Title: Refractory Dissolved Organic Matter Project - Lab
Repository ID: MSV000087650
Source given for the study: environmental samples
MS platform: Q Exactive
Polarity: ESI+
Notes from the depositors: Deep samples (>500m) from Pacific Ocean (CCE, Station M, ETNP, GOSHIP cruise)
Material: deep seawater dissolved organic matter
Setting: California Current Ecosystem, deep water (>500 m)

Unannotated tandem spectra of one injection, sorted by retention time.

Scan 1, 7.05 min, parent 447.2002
447.202 <100>; 429.236 <7>; 429.185 <11>; 415.174 <7>; 411.215 <6>; 411.180 <6>; 403.211 <4>; 403.175 <4>; 401.237 <5>; 401.196 <7>; 393.171 <4>; 387.180 <6>; 385.203 <4>; 383.224 <5>; 383.187 <6>; 371.187 <4>; 369.208 <4>; 369.172 <7>; 365.176 <3>; 355.193 <4>; 351.196 <4>; 351.160 <5>; 341.176 <4>; 341.139 <4>; 323.165 <4>; 313.144 <4>; 295.170 <3>; 281.155 <4>.

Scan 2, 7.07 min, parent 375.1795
375.181 <100>; 357.208 <8>; 357.171 <18>; 357.134 <3>; 343.156 <6>; 339.196 <3>; 339.160 <7>; 331.191 <3>; 329.212 <5>; 329.176 <14>; 329.140 <3>; 325.144 <4>; 315.196 <4>; 315.160 <12>; 315.125 <4>; 313.180 <3>; 311.165 <8>; 301.181 <3>; 301.143 <4>; 297.149 <9>; 287.165 <6>; 283.168 <7>; 283.131 <4>; 269.153 <7>; 269.117 <4>; 255.138 <5>; 241.122 <4>; 215.107 <3>.

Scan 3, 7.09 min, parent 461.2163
443.253 <37>; 443.204 <100>; 429.198 <57>; 429.154 <35>; 425.198 <39>; 417.192 <49>; 415.213 <70>; 401.198 <53>; 397.199 <59>; 383.186 <59>; 379.231 <30>; 379.193 <36>; 373.163 <29>; 369.171 <33>; 365.175 <35>; 355.194 <53>; 341.177 <36>; 337.181 <48>; 323.166 <42>; 313.145 <42>; 309.186 <30>; 297.149 <41>; 191.106 <32>; 179.108 <29>; 175.112 <30>; 161.097 <33>; 135.081 <29>; 123.081 <29>.

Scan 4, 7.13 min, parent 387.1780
387.180 <100>; 369.208 <5>; 369.171 <8>; 355.155 <2>; 351.198 <2>; 351.160 <3>; 343.190 <3>; 341.212 <4>; 341.176 <8>; 341.139 <2>; 327.196 <3>; 327.161 <5>; 325.177 <2>; 323.202 <3>; 323.165 <5>; 313.179 <2>; 313.143 <2>; 309.150 <3>; 299.165 <3>; 297.186 <2>; 295.167 <3>; 295.139 <2>; 285.148 <2>; 281.153 <3>; 281.116 <2>; 267.137 <3>; 241.122 <2>; 239.107 <2>.

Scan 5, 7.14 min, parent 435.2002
435.206 <100>; 417.233 <5>; 417.190 <15>; 403.175 <11>; 399.177 <9>; 391.214 <4>; 389.197 <8>; 375.185 <5>; 371.224 <5>; 371.187 <9>; 357.170 <11>; 353.176 <5>; 343.192 <6>; 343.156 <5>; 339.161 <8>; 329.174 <8>; 325.145 <5>; 315.161 <5>; 315.124 <5>; 311.165 <7>; 311.128 <5>; 293.155 <5>; 269.154 <5>; 241.122 <5>; 229.123 <6>; 217.121 <5>; 177.091 <6>; 133.101 <5>.

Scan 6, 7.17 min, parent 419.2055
401.196 <100>; 401.149 <35>; 387.179 <34>; 387.140 <32>; 383.187 <62>; 375.178 <38>; 373.203 <69>; 373.167 <29>; 359.189 <52>; 359.151 <32>; 357.170 <27>; 355.192 <58>; 341.176 <55>; 341.139 <33>; 337.175 <31>; 327.197 <33>; 327.161 <37>; 323.164 <39>; 313.181 <46>; 313.145 <28>; 299.166 <32>; 295.170 <37>; 281.154 <26>; 267.139 <30>; 257.117 <28>; 243.138 <25>; 217.122 <26>; 189.091 <26>.

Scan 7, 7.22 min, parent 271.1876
271.188 <100>; 256.125 <1>; 253.158 <1>; 253.122 <1>; 251.049 <1>; 243.173 <1>; 243.137 <1>; 243.099 <1>; 229.123 <1>; 225.163 <2>; 225.127 <2>; 225.090 <1>; 215.106 <1>; 211.148 <1>; 211.112 <1>; 197.132 <1>; 197.095 <1>; 183.117 <1>.

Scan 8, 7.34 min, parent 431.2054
431.210 <100>; 413.234 <5>; 413.193 <13>; 413.158 <4>; 399.180 <6>; 395.223 <5>; 395.185 <5>; 387.177 <6>; 385.240 <5>; 385.202 <12>; 371.223 <4>; 371.186 <7>; 371.151 <4>; 369.207 <5>; 367.227 <5>; 367.191 <9>; 353.175 <9>; 349.181 <4>; 339.196 <5>; 339.160 <5>; 335.165 <5>; 325.181 <6>; 325.144 <4>; 321.186 <4>; 311.164 <5>; 307.170 <4>; 293.153 <5>; 269.153 <4>.

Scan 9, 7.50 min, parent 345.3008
327.159 <3>; 242.238 <100>; 241.234 <55>; 240.231 <38>; 226.216 <5>.

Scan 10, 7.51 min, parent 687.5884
345.301 <3>; 344.297 <3>; 242.238 <35>; 241.235 <100>; 240.231 <100>.

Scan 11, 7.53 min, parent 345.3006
327.196 <4>; 327.160 <8>; 313.146 <3>; 301.181 <3>; 299.165 <8>; 285.186 <3>; 285.150 <5>; 285.115 <2>; 281.154 <3>; 271.172 <3>; 271.134 <3>; 257.154 <3>; 253.159 <2>; 242.238 <100>; 241.234 <51>; 240.231 <29>; 226.215 <14>; 225.128 <2>.

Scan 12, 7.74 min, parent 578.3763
578.376 <100>; 378.243 <11>; 377.240 <58>.

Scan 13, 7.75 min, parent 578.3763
578.376 <100>; 378.243 <6>; 377.240 <53>.

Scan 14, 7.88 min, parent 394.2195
394.220 <100>; 385.003 <3>; 383.998 <17>; 383.664 <3>; 376.232 <15>; 358.170 <4>; 350.177 <5>; 346.369 <3>; 331.191 <5>; 287.823 <3>; 225.110 <9>; 211.093 <3>; 206.115 <12>; 192.098 <9>; 140.896 <2>; 132.858 <3>; 121.039 <5>; 120.992 <3>; 84.056 <2>; 80.041 <2>.

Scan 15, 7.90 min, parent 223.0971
221.058 <8>; 217.064 <100>; 213.068 <8>; 211.054 <23>; 208.125 <13>; 208.086 <10>; 205.159 <5>; 205.119 <5>; 203.048 <44>; 199.051 <6>; 198.045 <7>; 195.116 <31>; 195.079 <4>; 194.108 <6>; 193.064 <28>; 189.069 <14>; 187.053 <10>; 181.101 <13>; 179.049 <12>; 169.063 <11>; 167.084 <5>; 163.109 <6>; 107.085 <5>.

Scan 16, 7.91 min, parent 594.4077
594.406 <100>; 526.178 <3>; 493.931 <3>; 409.929 <3>; 393.273 <18>; 377.240 <22>; 327.297 <3>; 305.873 <3>; 265.312 <3>; 261.867 <3>; 260.176 <3>; 214.070 <3>; 184.072 <3>; 101.881 <3>; 78.031 <3>; 66.045 <4>; 65.003 <3>.

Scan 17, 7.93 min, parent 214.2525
214.252 <100>; 214.227 <2>; 214.216 <1>; 214.164 <1>; 214.133 <2>; 214.076 <19>; 213.070 <27>.

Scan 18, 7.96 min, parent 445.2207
427.251 <34>; 427.209 <100>; 413.195 <37>; 413.158 <35>; 409.198 <45>; 401.194 <44>; 399.215 <64>; 385.201 <44>; 385.165 <37>; 381.207 <51>; 371.185 <38>; 367.191 <47>; 363.195 <39>; 353.211 <42>; 353.174 <37>; 349.179 <32>; 339.160 <40>; 335.199 <43>; 325.178 <35>; 321.185 <34>; 307.169 <42>; 293.154 <33>; 217.121 <33>; 187.111 <38>; 135.079 <31>; 133.100 <36>; 121.101 <31>; 119.085 <32>.

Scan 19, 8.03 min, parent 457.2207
457.223 <100>; 439.255 <7>; 439.203 <9>; 425.195 <5>; 421.198 <4>; 413.232 <5>; 411.215 <6>; 397.200 <6>; 397.163 <3>; 395.220 <5>; 393.242 <5>; 393.204 <4>; 393.167 <4>; 379.189 <6>; 369.205 <4>; 365.176 <5>; 351.196 <4>; 337.178 <4>; 313.140 <4>; 309.183 <4>; 295.169 <3>; 291.134 <3>; 227.105 <3>; 217.085 <4>; 203.106 <3>; 171.115 <4>; 149.095 <4>; 121.100 <5>.

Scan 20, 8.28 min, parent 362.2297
362.230 <100>; 359.999 <1>; 345.169 <1>; 344.225 <1>; 344.191 <1>; 330.136 <1>; 302.180 <1>; 298.187 <1>; 296.232 <1>; 185.130 <1>; 174.019 <1>; 126.133 <1>; 61.992 <1>.

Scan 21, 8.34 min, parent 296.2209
296.218 <100>; 285.322 <1>; 264.195 <2>; 240.885 <1>; 206.004 <1>; 199.063 <1>; 183.927 <1>; 74.034 <1>; 69.970 <1>; 68.050 <1>; 51.973 <1>.

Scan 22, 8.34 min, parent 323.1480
323.145 <100>; 306.241 <4>; 305.152 <1>; 295.169 <1>; 295.131 <1>; 291.159 <1>; 287.999 <1>; 287.166 <1>; 281.153 <1>; 277.161 <1>; 267.119 <2>; 263.163 <1>; 263.141 <1>; 253.121 <1>; 251.125 <18>; 249.164 <1>; 245.152 <1>; 245.116 <1>; 235.096 <1>; 193.157 <1>; 193.082 <1>; 171.115 <1>; 147.115 <1>; 140.037 <2>; 135.080 <1>; 109.101 <1>.

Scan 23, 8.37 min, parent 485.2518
467.245 <100>; 453.243 <55>; 453.186 <37>; 441.226 <59>; 425.233 <48>; 421.282 <37>; 407.222 <42>; 389.212 <36>; 379.229 <58>; 255.138 <36>; 243.138 <43>; 227.107 <36>; 207.138 <37>; 207.100 <40>; 205.122 <39>; 185.133 <40>; 175.111 <42>; 173.094 <37>; 165.091 <38>; 165.054 <39>; 161.096 <41>; 147.116 <49>; 135.117 <36>; 135.080 <39>; 121.101 <47>; 109.101 <40>; 53.917 <53>; 53.913 <68>.

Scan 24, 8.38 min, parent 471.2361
453.265 <69>; 453.226 <100>; 439.212 <60>; 435.214 <78>; 427.210 <70>; 425.231 <88>; 411.216 <50>; 411.178 <58>; 407.220 <69>; 365.210 <52>; 353.174 <55>; 347.201 <51>; 337.178 <57>; 323.162 <70>; 307.170 <53>; 281.151 <69>; 231.135 <55>; 215.104 <57>; 205.121 <51>; 197.071 <51>; 179.105 <50>; 177.090 <53>; 171.115 <53>; 159.116 <53>; 123.079 <57>; 115.038 <51>; 109.100 <54>; 95.084 <53>.

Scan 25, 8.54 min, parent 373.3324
355.189 <6>; 341.173 <3>; 337.178 <2>; 327.198 <4>; 313.180 <3>; 309.184 <3>; 295.168 <3>; 281.191 <2>; 270.269 <100>; 269.266 <45>; 268.263 <25>; 254.247 <8>.

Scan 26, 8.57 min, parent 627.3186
627.323 <25>; 609.310 <2>; 392.174 <8>; 387.167 <4>; 374.163 <7>; 369.157 <100>; 351.147 <44>; 333.135 <5>.

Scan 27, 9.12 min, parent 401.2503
401.250 <100>; 383.260 <1>; 383.221 <3>; 383.184 <2>; 383.147 <2>; 369.208 <2>; 369.169 <2>; 368.127 <1>; 365.212 <2>; 365.175 <1>; 355.228 <2>; 355.155 <2>; 341.211 <3>; 337.215 <1>; 330.109 <1>; 323.200 <1>; 309.184 <1>; 282.278 <61>; 267.174 <1>; 231.102 <1>; 201.111 <1>; 185.095 <1>; 175.148 <1>; 133.100 <1>; 119.084 <1>; 107.085 <1>; 95.085 <1>.

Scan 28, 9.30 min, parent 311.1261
311.125 <87>; 237.111 <11>; 209.117 <4>; 183.965 <2>; 160.949 <6>; 142.938 <100>.

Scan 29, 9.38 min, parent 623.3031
623.302 <100>; 184.072 <1>.

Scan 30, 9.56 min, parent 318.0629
300.169 <3>; 300.134 <3>; 295.047 <100>; 294.277 <3>; 279.018 <4>; 277.037 <15>; 275.023 <7>; 263.022 <14>; 262.145 <6>; 249.041 <16>; 249.005 <4>; 247.026 <6>; 227.821 <3>; 214.242 <3>; 190.933 <3>; 168.056 <3>; 162.917 <3>; 161.096 <3>; 141.920 <3>; 107.879 <3>; 87.090 <3>; 58.899 <2>.

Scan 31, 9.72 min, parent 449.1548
449.155 <7>; 444.149 <47>; 440.116 <2>; 431.291 <12>; 431.221 <3>; 426.139 <62>; 421.133 <100>; 413.272 <3>; 412.716 <3>; 408.135 <5>; 406.115 <4>; 403.122 <31>; 401.727 <2>; 385.115 <3>; 383.096 <27>; 381.086 <3>; 367.106 <4>; 365.086 <10>; 239.143 <3>; 211.877 <2>; 169.008 <3>; 165.091 <2>; 161.132 <2>; 159.117 <4>; 133.065 <11>; 129.054 <2>; 121.039 <6>; 83.945 <3>.

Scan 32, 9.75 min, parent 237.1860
237.183 <100>; 231.940 <1>; 222.138 <1>; 219.209 <1>; 219.099 <1>; 209.131 <2>; 209.116 <5>; 209.095 <1>; 195.115 <2>; 191.105 <2>; 181.099 <1>; 181.049 <3>; 156.990 <1>; 153.053 <1>; 133.974 <3>; 131.049 <2>; 121.100 <1>; 115.964 <3>.

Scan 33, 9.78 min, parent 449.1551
449.154 <23>; 444.149 <79>; 426.139 <100>; 426.067 <2>; 421.133 <88>; 408.127 <11>; 403.122 <21>; 385.110 <3>; 383.097 <8>; 365.087 <3>.

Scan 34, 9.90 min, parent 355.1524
355.152 <100>; 275.195 <1>; 183.965 <1>; 160.949 <1>; 142.938 <21>.

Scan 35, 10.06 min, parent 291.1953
291.196 <67>; 285.033 <4>; 281.039 <5>; 276.115 <2>; 273.221 <5>; 273.185 <3>; 271.018 <4>; 259.206 <3>; 259.168 <57>; 255.211 <4>; 249.184 <86>; 249.127 <3>; 235.132 <48>; 207.136 <3>; 203.106 <100>; 193.123 <2>; 179.107 <4>; 179.070 <67>; 161.096 <3>; 149.993 <3>; 147.044 <32>; 135.116 <3>; 135.080 <2>; 133.064 <3>; 109.101 <5>; 107.085 <4>; 95.085 <3>; 57.070 <4>.

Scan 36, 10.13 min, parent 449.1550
449.149 <3>; 444.149 <12>; 426.138 <18>; 421.133 <100>; 421.063 <2>; 408.126 <2>; 406.111 <3>; 403.122 <34>; 401.106 <3>; 385.111 <3>; 383.096 <16>; 367.107 <4>.

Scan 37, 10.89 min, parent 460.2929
404.247 <96>; 357.918 <58>; 348.255 <60>; 311.818 <58>; 278.213 <100>; 230.955 <51>; 229.912 <53>; 175.911 <51>; 172.175 <53>; 146.828 <53>; 104.907 <61>.

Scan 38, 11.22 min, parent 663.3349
663.334 <100>; 607.388 <1>; 551.327 <8>; 544.389 <1>; 543.384 <4>; 495.265 <25>; 439.201 <5>; 324.115 <1>; 252.763 <1>; 211.004 <1>; 102.998 <1>; 68.099 <1>; 55.030 <1>.

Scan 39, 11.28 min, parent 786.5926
604.498 <96>; 445.062 <85>; 428.803 <92>; 414.127 <89>; 322.398 <100>; 261.758 <78>; 251.933 <85>; 185.229 <92>; 141.933 <78>; 135.101 <81>; 122.981 <83>; 73.061 <70>; 65.995 <70>; 56.067 <93>.

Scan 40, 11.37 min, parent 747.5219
747.522 <6>; 668.568 <43>; 667.565 <100>; 338.274 <4>; 337.270 <23>.

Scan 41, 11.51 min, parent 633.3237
633.323 <100>; 553.367 <1>; 514.377 <1>; 513.374 <4>.

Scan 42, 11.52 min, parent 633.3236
633.323 <100>; 553.366 <1>; 514.378 <1>; 513.374 <4>.

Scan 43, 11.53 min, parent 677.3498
677.349 <100>; 558.403 <1>; 557.400 <3>.

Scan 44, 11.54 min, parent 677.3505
677.350 <100>; 558.404 <1>; 557.400 <4>.

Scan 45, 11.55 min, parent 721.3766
721.376 <100>; 602.430 <1>; 601.428 <3>; 374.164 <1>; 373.161 <2>; 372.165 <2>; 371.162 <3>.

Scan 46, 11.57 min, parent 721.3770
721.376 <100>; 602.434 <1>; 601.428 <2>; 373.160 <3>; 372.166 <3>; 371.162 <4>.

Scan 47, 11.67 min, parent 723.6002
723.598 <100>; 602.435 <1>.

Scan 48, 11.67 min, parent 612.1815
420.992 <20>; 417.034 <9>; 375.078 <16>; 374.080 <8>; 373.079 <12>; 357.067 <100>; 356.070 <39>; 355.069 <57>; 346.973 <7>; 305.019 <9>; 303.019 <13>; 301.058 <33>; 300.061 <16>; 299.061 <38>; 287.010 <16>; 286.008 <9>; 285.009 <22>; 270.975 <8>; 268.977 <8>; 241.092 <26>; 240.095 <17>; 239.094 <53>; 221.083 <10>; 169.052 <7>; 167.055 <33>; 149.044 <8>; 114.073 <8>; 91.057 <45>.

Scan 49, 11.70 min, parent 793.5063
793.504 <100>; 681.383 <4>; 658.679 <2>; 535.319 <12>; 520.943 <3>; 507.939 <3>; 481.276 <20>; 435.860 <4>; 371.165 <4>; 337.113 <2>; 313.239 <6>; 228.928 <3>; 178.803 <3>; 150.807 <3>; 129.031 <3>; 65.903 <2>; 58.019 <2>.

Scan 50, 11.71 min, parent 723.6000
723.597 <100>; 631.218 <11>; 617.994 <11>; 374.849 <12>; 286.116 <12>; 276.073 <11>; 270.075 <10>; 212.800 <10>; 129.894 <10>; 117.090 <19>; 97.859 <12>; 96.894 <10>; 86.090 <11>; 59.049 <16>.

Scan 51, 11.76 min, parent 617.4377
617.436 <100>; 593.992 <3>; 559.288 <13>; 353.356 <5>; 353.113 <2>; 341.265 <10>; 336.327 <3>; 293.823 <2>; 273.968 <2>; 84.937 <2>; 84.086 <2>; 72.039 <2>.
